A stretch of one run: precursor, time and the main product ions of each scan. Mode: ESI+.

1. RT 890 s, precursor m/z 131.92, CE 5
61.87 [46]; 67.86 [76]; 69.87 [46]; 76.57 [53]; 77.03 [62]; 80.83 [41]; 93.33 [49]; 109.01 [100]; 112.95 [95]; 114.76 [68]; 115.57 [57]; 116.92 [60]; 121.55 [57]; 123.52 [60]

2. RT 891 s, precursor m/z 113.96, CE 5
51.13 [66]; 53.52 [10]; 55.09 [8]; 58.02 [13]; 58.92 [10]; 62.91 [16]; 65.02 [11]; 67.22 [29]; 70.41 [33]; 70.56 [11]; 71.45 [9]; 72.93 [12]; 78.64 [10]; 79.37 [11]; 79.74 [10]; 80.31 [11]; 88.84 [100]; 88.88 [10]; 97.20 [15]; 104.50 [36]; 106.01 [18]; 106.19 [8]; 107.89 [10]; 108.85 [22]; 110.23 [8]; 113.96 [8]; 114.09 [22]

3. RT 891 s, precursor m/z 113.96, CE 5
62.79 [100]; 72.93 [18]; 73.31 [26]; 110.98 [27]; 113.96 [58]; 113.96 [26]; 114.09 [20]

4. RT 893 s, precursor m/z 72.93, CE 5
54.99 [38]; 58.48 [80]; 62.55 [100]; 63.60 [38]

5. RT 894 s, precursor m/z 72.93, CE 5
72.37 [100]

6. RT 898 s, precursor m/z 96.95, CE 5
52.34 [14]; 53.43 [29]; 54.58 [61]; 63.10 [19]; 64.75 [100]; 69.43 [45]; 72.86 [62]; 77.45 [34]; 78.65 [50]; 82.71 [15]; 92.32 [33]

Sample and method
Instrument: Waters SYNAPT G2-S
